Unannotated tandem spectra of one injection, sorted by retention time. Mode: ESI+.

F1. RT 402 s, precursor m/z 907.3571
m_z <- c(99.0385, 124.0470, 369.7806, 377.2324, 663.4176, 664.4111, 726.5054, 907.3569)
rel_int <- c(10, 13, 12, 11, 19, 21, 11, 1000)

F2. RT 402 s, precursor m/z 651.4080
m_z <- c(104.9450, 123.0037, 182.8711, 184.8585, 185.8611, 242.8284, 279.1412, 280.1374, 337.0909, 348.8806, 519.2531, 550.5275, 593.3302, 594.3352, 595.3428, 649.3938, 651.4095)
rel_int <- c(25, 33, 22, 69, 23, 24, 51, 22, 81, 22, 31, 25, 72, 23, 65, 741, 1000)

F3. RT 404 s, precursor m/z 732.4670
m_z <- c(184.8611, 279.1446, 285.7986, 292.2854, 310.2961, 338.0937, 346.7774, 518.4833, 536.5009, 537.5014, 554.5165, 555.5203, 663.4092, 664.4168, 728.5145, 729.5102, 730.4514, 732.4705)
rel_int <- c(72, 98, 72, 146, 200, 71, 148, 115, 736, 258, 171, 91, 711, 191, 76, 190, 666, 1000)

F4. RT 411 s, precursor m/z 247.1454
m_z <- c(83.0137, 104.9516, 107.0192, 124.0479, 148.0547, 165.0782, 184.8622)
rel_int <- c(45, 58, 67, 1000, 216, 51, 106)

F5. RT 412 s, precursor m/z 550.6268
m_z <- c(184.8599, 225.0510, 233.0389, 266.8749, 295.1279, 298.3333, 299.3294, 323.1316, 346.7787, 363.1580, 511.2891, 548.2673, 550.6276)
rel_int <- c(72, 10, 9, 10, 10, 23, 10, 10, 13, 13, 23, 11, 1000)

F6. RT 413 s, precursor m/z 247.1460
m_z <- c(83.0139, 107.9232, 124.0491, 125.0502, 148.0528, 165.0777, 166.9733, 184.8594)
rel_int <- c(46, 37, 1000, 57, 395, 76, 54, 117)

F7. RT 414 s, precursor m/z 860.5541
m_z <- c(166.0942, 184.8618, 309.1143, 337.0927, 377.2693, 446.7051, 479.2451, 496.8270, 693.4456, 699.4878, 778.4832, 802.4865, 804.4864, 805.5002, 857.1919, 858.1887, 858.5392, 860.5549)
rel_int <- c(7, 7, 7, 7, 7, 8, 7, 7, 7, 7, 10, 9, 20, 13, 13, 17, 235, 1000)

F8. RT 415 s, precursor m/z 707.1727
m_z <- c(184.8569, 223.0411, 224.0392, 284.7976, 286.9930, 299.0438, 300.0471, 301.0483, 346.7754, 355.0558, 356.0602, 357.0547, 359.0167, 360.0172, 361.0118, 373.0869, 431.0823, 707.1715)
rel_int <- c(21, 36, 31, 23, 26, 34, 31, 32, 32, 57, 65, 81, 23, 29, 24, 30, 21, 1000)

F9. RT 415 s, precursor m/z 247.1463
m_z <- c(83.0131, 107.0175, 124.0484, 125.0514, 148.0540, 165.0814, 166.9775, 184.8620)
rel_int <- c(62, 61, 1000, 104, 243, 74, 53, 120)

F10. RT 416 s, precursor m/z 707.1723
m_z <- c(167.0237, 184.8593, 223.0393, 225.0371, 299.0467, 300.0529, 301.0382, 302.0438, 355.0580, 356.0609, 357.0560, 358.0624, 359.0136, 360.0170, 361.0177, 362.0101, 373.0753, 707.1716)
rel_int <- c(31, 25, 59, 41, 58, 29, 44, 25, 68, 56, 83, 25, 40, 22, 40, 24, 21, 1000)

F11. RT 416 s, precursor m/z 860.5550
m_z <- c(184.8599, 284.7971, 777.4760, 779.4973, 781.5010, 802.4826, 803.4815, 804.4901, 805.4958, 857.1846, 857.6379, 858.1896, 858.4573, 858.5396, 860.5540)
rel_int <- c(8, 6, 5, 7, 6, 9, 7, 27, 13, 10, 6, 14, 6, 331, 1000)

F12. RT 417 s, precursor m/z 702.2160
m_z <- c(72.9970, 167.0254, 184.8598, 223.0410, 225.0213, 284.9914, 297.0666, 299.0450, 300.0469, 355.0584, 356.0577, 357.0584, 359.0193, 360.0139, 371.0890, 373.0706, 429.0840, 430.0835)
rel_int <- c(117, 170, 115, 613, 213, 272, 177, 548, 200, 1000, 329, 194, 455, 192, 285, 137, 180, 135)

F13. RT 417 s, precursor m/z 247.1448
m_z <- c(107.0181, 107.9231, 124.0479, 125.0518, 148.0541, 165.0838, 189.0789)
rel_int <- c(51, 113, 1000, 61, 138, 85, 46)

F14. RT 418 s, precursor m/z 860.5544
m_z <- c(162.8695, 184.8625, 284.7973, 366.8018, 446.7100, 740.5026, 777.4725, 778.4785, 779.5009, 781.5070, 802.4640, 803.4786, 804.4858, 805.4875, 857.1917, 858.2038, 858.5386, 860.5529)
rel_int <- c(7, 10, 7, 7, 7, 8, 19, 11, 37, 8, 15, 7, 19, 15, 11, 38, 420, 1000)

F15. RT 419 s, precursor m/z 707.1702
m_z <- c(184.8616, 223.0372, 225.0237, 299.0486, 300.0477, 301.0452, 355.0562, 356.0573, 357.0561, 358.0498, 361.0163, 366.1220, 373.0833, 431.0725, 534.4868, 559.1285, 705.3865, 707.1703)
rel_int <- c(45, 28, 26, 37, 19, 18, 38, 52, 53, 26, 21, 18, 31, 22, 28, 22, 18, 1000)

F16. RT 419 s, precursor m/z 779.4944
m_z <- c(184.8600, 197.0497, 284.8001, 333.7992, 389.1311, 493.3331, 508.6887, 615.5861, 721.4109, 722.4240, 723.4349, 724.4346, 777.3055, 777.4794, 779.4963)
rel_int <- c(16, 9, 16, 9, 10, 10, 10, 10, 35, 13, 35, 13, 9, 782, 1000)

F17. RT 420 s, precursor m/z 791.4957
m_z <- c(184.8608, 266.8701, 519.2600, 735.4305, 736.4346, 788.5303, 789.5346, 791.4959)
rel_int <- c(9, 7, 5, 39, 24, 52, 17, 1000)

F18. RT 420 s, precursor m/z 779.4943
m_z <- c(182.8674, 184.8588, 223.0656, 279.1407, 284.7971, 346.7671, 347.7813, 430.7267, 508.6743, 519.2584, 520.2573, 649.3517, 721.4151, 722.4173, 723.4373, 724.4266, 777.4799, 779.4958)
rel_int <- c(9, 27, 10, 13, 17, 9, 12, 9, 9, 13, 11, 8, 56, 19, 25, 25, 674, 1000)

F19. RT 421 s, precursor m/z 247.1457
m_z <- c(107.0172, 124.0478, 125.0483, 148.0511, 162.9643, 165.0820, 184.8628)
rel_int <- c(58, 1000, 66, 318, 49, 149, 219)

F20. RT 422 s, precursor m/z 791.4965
m_z <- c(735.4338, 736.4360, 788.5352, 789.5368, 791.4965)
rel_int <- c(34, 13, 13, 6, 1000)

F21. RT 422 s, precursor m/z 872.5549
m_z <- c(131.0235, 184.8620, 221.0923, 255.0955, 284.7963, 337.0839, 446.7119, 732.5203, 788.5280, 789.5355, 791.4972, 792.4985, 793.4937, 816.4936, 869.3525, 872.5552)
rel_int <- c(6, 9, 6, 7, 9, 6, 7, 7, 16, 7, 235, 117, 9, 17, 10, 1000)

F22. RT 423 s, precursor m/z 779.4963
m_z <- c(196.9678, 337.0942, 367.1715, 414.2681, 446.7033, 721.4214, 723.4380, 724.4334, 777.4817, 777.5735, 779.4941)
rel_int <- c(14, 19, 14, 14, 13, 36, 26, 37, 486, 21, 1000)

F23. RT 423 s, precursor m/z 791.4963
m_z <- c(735.4321, 736.4339, 737.4374, 791.4961)
rel_int <- c(40, 15, 5, 1000)

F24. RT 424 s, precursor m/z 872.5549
m_z <- c(102.0843, 137.0215, 184.8591, 337.0882, 346.7754, 474.3337, 788.5112, 791.4967, 792.4997, 792.5823, 793.5065, 794.5078, 816.5106, 817.5024, 869.3643, 869.6072, 872.5543)
rel_int <- c(16, 12, 13, 12, 14, 13, 16, 975, 483, 14, 93, 26, 15, 17, 19, 15, 1000)

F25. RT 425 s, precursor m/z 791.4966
m_z <- c(735.4316, 736.4344, 737.4409, 791.4964)
rel_int <- c(43, 18, 5, 1000)

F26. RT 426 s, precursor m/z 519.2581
m_z <- c(123.0043, 181.0566, 184.8606, 191.0358, 197.0461, 237.0841, 270.2974, 272.9538, 339.1288, 361.2636, 459.3336, 516.4468, 517.3508, 517.4170, 517.4680, 519.2586)
rel_int <- c(18, 10, 54, 11, 12, 11, 13, 9, 10, 10, 13, 29, 23, 14, 20, 1000)

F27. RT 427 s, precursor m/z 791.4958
m_z <- c(735.4308, 736.4346, 791.4955)
rel_int <- c(38, 19, 1000)

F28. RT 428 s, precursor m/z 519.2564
m_z <- c(104.9528, 128.9138, 137.0209, 182.8682, 184.8603, 193.0580, 268.9825, 291.1448, 337.0981, 516.4406, 517.3694, 517.4140, 517.4619, 519.2565)
rel_int <- c(13, 9, 9, 10, 40, 12, 9, 10, 11, 17, 20, 17, 15, 1000)

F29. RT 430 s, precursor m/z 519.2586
m_z <- c(104.9494, 166.9765, 184.8614, 193.0636, 209.0505, 255.1033, 319.2084, 437.1922, 516.4395, 517.2216, 517.3613, 517.4684, 519.2574)
rel_int <- c(10, 8, 33, 9, 8, 11, 9, 9, 27, 8, 26, 24, 1000)

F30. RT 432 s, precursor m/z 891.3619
m_z <- c(184.8609, 415.1335, 416.1390, 417.1377, 889.8350, 891.3610)
rel_int <- c(7, 37, 13, 5, 6, 1000)

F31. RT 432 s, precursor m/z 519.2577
m_z <- c(104.9503, 123.0041, 184.8606, 185.8625, 186.9665, 195.0704, 239.1079, 275.0667, 295.0989, 307.1002, 357.1335, 371.1538, 444.3721, 446.3911, 516.4249, 517.3701, 517.4620, 519.2601)
rel_int <- c(16, 11, 42, 9, 18, 8, 9, 8, 8, 8, 10, 15, 9, 8, 9, 32, 24, 1000)

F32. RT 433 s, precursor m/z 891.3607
m_z <- c(280.1404, 284.7966, 415.1335, 416.1390, 469.1822, 587.5468, 760.4879, 772.5336, 887.5884, 889.6337, 889.8407, 891.3635)
rel_int <- c(8, 13, 40, 18, 8, 9, 10, 9, 10, 8, 9, 1000)

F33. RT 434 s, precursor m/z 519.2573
m_z <- c(173.0528, 184.8611, 186.9690, 196.9591, 275.0659, 293.1126, 345.2267, 516.3270, 517.2990, 517.3704, 517.4581, 519.2582)
rel_int <- c(9, 36, 14, 10, 8, 8, 8, 10, 10, 28, 33, 1000)

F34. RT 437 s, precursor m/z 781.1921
m_z <- c(116.1010, 184.8614, 223.0403, 239.0715, 286.9926, 299.0460, 301.0453, 346.7759, 355.0574, 356.0605, 357.0538, 358.0517, 359.0123, 361.0150, 362.0168, 373.0872, 779.4966, 781.1912)
rel_int <- c(38, 34, 39, 23, 31, 27, 28, 26, 62, 26, 60, 23, 36, 49, 27, 26, 26, 1000)

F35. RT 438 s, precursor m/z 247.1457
m_z <- c(124.0483, 125.0529, 148.0519, 165.0829, 166.9728, 184.8606, 245.0793)
rel_int <- c(1000, 107, 406, 115, 55, 208, 55)

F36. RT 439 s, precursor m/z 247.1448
m_z <- c(104.9487, 107.0164, 124.0477, 125.0504, 148.0527, 149.0605, 165.0818, 184.8593)
rel_int <- c(89, 64, 1000, 46, 125, 47, 58, 227)

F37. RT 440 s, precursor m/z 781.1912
m_z <- c(124.0506, 184.8577, 298.0638, 299.0467, 300.0428, 301.0583, 355.0597, 356.0554, 357.0578, 358.0561, 359.0198, 361.0196, 519.2598, 773.5909, 777.5620, 779.4960, 779.5768, 781.1921)
rel_int <- c(28, 46, 37, 34, 31, 26, 30, 35, 65, 26, 30, 41, 23, 27, 41, 30, 37, 1000)

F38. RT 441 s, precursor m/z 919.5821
m_z <- c(163.9773, 279.1322, 575.4963, 695.4595, 734.4692, 738.5129, 739.5045, 760.4786, 761.5083, 863.5197, 864.5261, 919.5834)
rel_int <- c(11, 6, 7, 10, 6, 26, 9, 13, 5, 21, 7, 1000)

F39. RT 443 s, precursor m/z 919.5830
m_z <- c(738.5096, 863.5267, 864.5106, 919.5825)
rel_int <- c(9, 14, 12, 1000)

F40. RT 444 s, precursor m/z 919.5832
m_z <- c(163.9774, 863.5205, 864.5161, 919.5832)
rel_int <- c(6, 22, 7, 1000)

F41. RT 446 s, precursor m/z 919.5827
m_z <- c(184.8614, 738.5035, 760.4804, 863.5211, 864.5175, 919.5828)
rel_int <- c(6, 8, 6, 18, 13, 1000)

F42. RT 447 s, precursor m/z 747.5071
m_z <- c(89.0703, 184.8636, 235.0672, 279.1354, 437.2062, 520.2615, 571.0464, 574.5085, 575.5208, 587.5461, 670.9435, 685.4454, 686.4321, 686.5726, 691.4489, 745.4916, 745.5794, 747.5058)
rel_int <- c(19, 27, 19, 17, 21, 19, 16, 19, 17, 18, 19, 21, 35, 25, 40, 191, 17, 1000)

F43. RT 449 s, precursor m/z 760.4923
m_z <- c(102.0829, 137.0219, 167.9480, 184.8606, 185.9618, 186.9640, 268.9810, 299.1726, 327.2106, 413.2004, 446.7015, 478.2269, 479.2295, 495.1879, 506.2608, 519.2535, 757.5427, 760.4904)
rel_int <- c(52, 24, 98, 36, 52, 25, 26, 25, 39, 104, 24, 76, 30, 23, 30, 27, 29, 1000)

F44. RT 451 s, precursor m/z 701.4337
m_z <- c(104.9502, 181.0591, 184.8591, 186.9698, 251.0991, 323.1252, 337.1154, 366.8061, 474.4170, 519.2563, 641.5438, 698.4904, 698.6491, 698.9860, 699.4189, 699.5513, 699.6393, 701.4310)
rel_int <- c(75, 58, 68, 65, 58, 66, 57, 65, 66, 151, 61, 89, 58, 87, 348, 145, 72, 1000)

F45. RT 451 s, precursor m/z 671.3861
m_z <- c(132.9510, 137.0224, 164.0496, 184.8600, 366.8060, 369.1768, 519.2579, 520.2594, 541.3545, 587.4977, 587.5469, 588.5591, 669.4683, 669.5378, 671.3841)
rel_int <- c(44, 43, 46, 90, 50, 58, 90, 40, 43, 45, 217, 104, 100, 99, 1000)

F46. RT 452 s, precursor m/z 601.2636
m_z <- c(123.0032, 177.0588, 183.0340, 184.8604, 211.0689, 266.8751, 291.1146, 293.1133, 337.0944, 366.8055, 447.2063, 519.2565, 520.2573, 521.2675, 537.2684, 599.3298, 599.4545, 599.5505)
rel_int <- c(56, 43, 37, 85, 35, 43, 57, 31, 64, 39, 32, 1000, 317, 48, 39, 54, 80, 35)

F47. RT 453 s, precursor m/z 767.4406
m_z <- c(102.0852, 175.0027, 184.8574, 195.1088, 235.0719, 254.9617, 266.8760, 331.0030, 338.0950, 519.2637, 587.5441, 685.4362, 686.4402, 687.4461, 764.5229, 765.4132, 765.5640, 767.4324)
rel_int <- c(95, 42, 79, 47, 40, 39, 40, 48, 42, 61, 68, 1000, 590, 136, 62, 91, 39, 40)

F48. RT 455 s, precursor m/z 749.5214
m_z <- c(104.9558, 123.0031, 132.9498, 181.0535, 184.8586, 395.2026, 435.3030, 574.5090, 587.5482, 588.5411, 673.5040, 685.4509, 691.4440, 691.5047, 693.4483, 746.4985, 747.5065, 749.5197)
rel_int <- c(20, 29, 25, 23, 44, 23, 20, 31, 29, 32, 33, 34, 23, 48, 40, 33, 315, 1000)

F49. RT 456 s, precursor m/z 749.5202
m_z <- c(88.0649, 163.0406, 205.0215, 337.0866, 519.2623, 545.4449, 587.5425, 673.4888, 685.4335, 686.4385, 691.5121, 692.5057, 693.4726, 694.4505, 746.5103, 747.5073, 747.6268, 749.5202)
rel_int <- c(87, 32, 43, 48, 40, 35, 58, 50, 61, 49, 85, 40, 44, 43, 42, 330, 39, 1000)

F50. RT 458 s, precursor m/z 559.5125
m_z <- c(123.0046, 123.0765, 132.9558, 184.8599, 242.8251, 245.0904, 266.8730, 284.7931, 301.1585, 337.1513, 357.1467, 385.1697, 499.3318, 519.2543, 520.2657, 557.4368, 557.4901, 559.5149)
rel_int <- c(30, 79, 32, 120, 28, 38, 46, 37, 29, 29, 29, 31, 29, 83, 32, 52, 147, 1000)

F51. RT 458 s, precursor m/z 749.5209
m_z <- c(88.0653, 104.9489, 186.9696, 266.8713, 269.1112, 366.8013, 399.1887, 519.2513, 587.5417, 588.5961, 673.5067, 674.4984, 685.4306, 691.5159, 692.5134, 747.4985, 747.5884, 749.5161)
rel_int <- c(117, 49, 48, 51, 72, 48, 47, 52, 113, 52, 74, 49, 108, 78, 64, 285, 54, 1000)

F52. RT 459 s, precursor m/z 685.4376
m_z <- c(519.2576, 685.4371)
rel_int <- c(10, 1000)

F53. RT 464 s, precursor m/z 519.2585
m_z <- c(104.9491, 123.0034, 181.0579, 183.0332, 184.8610, 186.9657, 205.0550, 249.0910, 265.1346, 269.9807, 333.1105, 381.1756, 444.3782, 517.2980, 517.3646, 517.4170, 517.4550, 519.2589)
rel_int <- c(18, 9, 11, 9, 18, 22, 10, 13, 10, 13, 10, 11, 20, 9, 28, 14, 11, 1000)

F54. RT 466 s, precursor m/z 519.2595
m_z <- c(104.9499, 121.0215, 123.0034, 123.0765, 132.9506, 186.9638, 191.0006, 251.1034, 455.3477, 463.2440, 517.2268, 517.2901, 517.3804, 517.4683, 519.2586)
rel_int <- c(46, 11, 23, 18, 16, 11, 22, 14, 11, 14, 11, 25, 40, 18, 1000)

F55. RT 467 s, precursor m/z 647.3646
m_z <- c(160.9883, 184.8597, 228.9570, 335.1723, 337.0896, 362.2601, 559.5004, 587.5413, 608.4163, 609.4274, 644.6086, 645.3709, 645.4738, 647.3635)
rel_int <- c(7, 5, 8, 6, 7, 8, 7, 11, 28, 6, 5, 6, 6, 1000)

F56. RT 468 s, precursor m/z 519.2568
m_z <- c(123.0789, 153.0170, 175.0068, 184.8611, 186.9686, 209.0540, 211.0707, 249.0888, 277.1243, 287.1088, 437.1895, 517.3388, 517.3750, 517.4656, 519.2558)
rel_int <- c(13, 11, 11, 17, 29, 18, 21, 12, 14, 13, 14, 24, 25, 18, 1000)

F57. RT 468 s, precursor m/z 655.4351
m_z <- c(184.8590, 237.0806, 246.1374, 271.1017, 329.1504, 337.0868, 338.0898, 351.1647, 353.1397, 417.2310, 445.2650, 446.2692, 460.2878, 461.2938, 462.2925, 478.3028, 590.5156, 655.4354)
rel_int <- c(107, 28, 27, 31, 37, 39, 31, 30, 36, 33, 223, 79, 811, 286, 62, 30, 32, 1000)

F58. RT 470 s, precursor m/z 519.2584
m_z <- c(104.9495, 123.0815, 132.9527, 146.9653, 177.0620, 182.9465, 184.8613, 186.9689, 229.0592, 259.1140, 335.1726, 347.1688, 418.2881, 437.1870, 517.2645, 517.3724, 517.4952, 519.2591)
rel_int <- c(49, 25, 16, 13, 13, 15, 20, 19, 14, 14, 14, 13, 13, 18, 22, 19, 20, 1000)

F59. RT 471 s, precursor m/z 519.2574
m_z <- c(104.9540, 123.0012, 123.0778, 137.0222, 184.8618, 186.9658, 235.1103, 237.0890, 253.0870, 268.9761, 363.1636, 437.2222, 444.3766, 459.4248, 501.3538, 517.2968, 517.3672, 519.2601)
rel_int <- c(23, 28, 34, 16, 26, 40, 17, 18, 26, 15, 16, 16, 16, 15, 14, 15, 28, 1000)

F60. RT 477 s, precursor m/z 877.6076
m_z <- c(186.9662, 215.0983, 217.0430, 217.0793, 218.0853, 283.0014, 306.9420, 493.3208, 574.3006, 685.4583, 820.5353, 821.5549, 873.6337, 874.5939, 875.5876, 875.6884, 877.6088)
rel_int <- c(40, 50, 74, 240, 53, 47, 41, 44, 45, 55, 47, 40, 44, 48, 505, 38, 1000)

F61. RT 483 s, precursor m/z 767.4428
m_z <- c(102.0836, 184.8595, 193.0532, 255.0356, 268.9773, 271.0988, 587.5438, 685.4357, 686.4379, 687.4406, 765.4592)
rel_int <- c(166, 47, 38, 35, 47, 38, 39, 1000, 488, 97, 50)

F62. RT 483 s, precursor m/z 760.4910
m_z <- c(100.0687, 123.0038, 167.9482, 184.8584, 185.9618, 197.0545, 341.1432, 345.1650, 409.1684, 414.2002, 455.2216, 478.2252, 515.2714, 612.4212, 678.4634, 757.5517, 757.6291, 760.4899)
rel_int <- c(195, 53, 135, 75, 75, 59, 68, 56, 53, 66, 55, 78, 70, 59, 56, 69, 106, 1000)

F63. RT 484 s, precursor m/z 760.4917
m_z <- c(100.0678, 102.0831, 104.9485, 132.9477, 167.9453, 186.9633, 237.0879, 268.9767, 414.2018, 456.2383, 478.2151, 497.2763, 506.2627, 597.4130, 607.4083, 757.6520, 757.6987, 760.4879)
rel_int <- c(229, 190, 83, 73, 80, 98, 62, 100, 92, 64, 103, 63, 57, 58, 63, 62, 70, 1000)

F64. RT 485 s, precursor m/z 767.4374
m_z <- c(102.0844, 103.0875, 176.9787, 181.0543, 184.8596, 186.9641, 221.9620, 261.1253, 277.1564, 411.2244, 423.1886, 519.2579, 685.4386, 686.4442, 687.4401, 703.4550, 765.4172, 765.4927)
rel_int <- c(184, 49, 39, 49, 38, 80, 39, 38, 37, 39, 38, 59, 1000, 429, 151, 43, 85, 47)

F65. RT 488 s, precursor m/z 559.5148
m_z <- c(123.0057, 146.9674, 181.0603, 184.8604, 186.9666, 217.0542, 217.0884, 223.9639, 235.1082, 247.1072, 311.1317, 477.2584, 519.2588, 557.3004, 557.3663, 557.4177, 557.4875, 559.5147)
rel_int <- c(58, 39, 41, 57, 38, 54, 34, 31, 42, 29, 31, 31, 47, 48, 32, 52, 54, 1000)

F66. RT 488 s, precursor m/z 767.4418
m_z <- c(100.0660, 102.0853, 104.9516, 123.0006, 138.9445, 193.0513, 209.0555, 407.2345, 409.1758, 409.2143, 519.2596, 587.5572, 685.4384, 686.4374, 687.4330, 703.4467, 765.4299, 765.6419)
rel_int <- c(41, 198, 57, 43, 41, 40, 52, 56, 43, 59, 58, 49, 1000, 683, 129, 48, 80, 60)

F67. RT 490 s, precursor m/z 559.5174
m_z <- c(123.0020, 163.0002, 179.0415, 181.0511, 184.8638, 194.0593, 197.0477, 205.0586, 209.0531, 242.8750, 329.1555, 420.3859, 501.3856, 557.2976, 557.3318, 557.4467, 557.4878, 559.5165)
rel_int <- c(71, 34, 44, 73, 51, 33, 42, 33, 45, 37, 33, 33, 34, 35, 37, 35, 140, 1000)

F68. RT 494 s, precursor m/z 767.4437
m_z <- c(64.9236, 102.0850, 123.0013, 146.9665, 268.9814, 269.0738, 319.1359, 385.1837, 397.1830, 423.2186, 685.4385, 686.4407, 687.4459, 709.6101, 765.4237, 765.5621, 765.6296, 765.7029)
rel_int <- c(35, 232, 56, 36, 87, 35, 36, 40, 34, 42, 1000, 520, 109, 47, 82, 54, 36, 37)

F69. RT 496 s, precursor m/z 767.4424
m_z <- c(102.0843, 104.9477, 107.9256, 184.8599, 255.0948, 268.9818, 295.0953, 351.1624, 369.1779, 519.2548, 520.2682, 685.4386, 686.4418, 687.4410, 703.4456, 765.4216, 765.4976, 765.5999)
rel_int <- c(169, 14, 13, 12, 13, 17, 18, 14, 13, 20, 13, 1000, 411, 101, 19, 42, 13, 16)

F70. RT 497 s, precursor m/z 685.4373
m_z <- c(685.4373)
rel_int <- c(1000)

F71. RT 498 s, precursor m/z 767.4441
m_z <- c(100.0679, 102.0839, 103.0935, 197.0492, 685.4365, 686.4413, 687.4434, 688.4451, 765.4259)
rel_int <- c(13, 108, 10, 10, 1000, 450, 129, 17, 15)

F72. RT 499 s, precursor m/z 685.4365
m_z <- c(685.4365)
rel_int <- c(1000)

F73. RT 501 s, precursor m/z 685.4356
m_z <- c(685.4357)
rel_int <- c(1000)

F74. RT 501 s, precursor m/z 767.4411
m_z <- c(100.0689, 102.0844, 104.9495, 685.4349, 686.4388, 687.4405, 688.4389, 704.4438)
rel_int <- c(11, 64, 13, 1000, 498, 105, 15, 11)

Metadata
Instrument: impact HD
Study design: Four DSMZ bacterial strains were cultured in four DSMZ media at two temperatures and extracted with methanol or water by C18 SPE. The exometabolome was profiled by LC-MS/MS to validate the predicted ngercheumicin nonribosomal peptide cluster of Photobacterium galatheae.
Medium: DSMZ medium 830
Run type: medium control
Extract: methanol
Setting: growth temperature 28 C
Study: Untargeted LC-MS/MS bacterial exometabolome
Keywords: Natural products
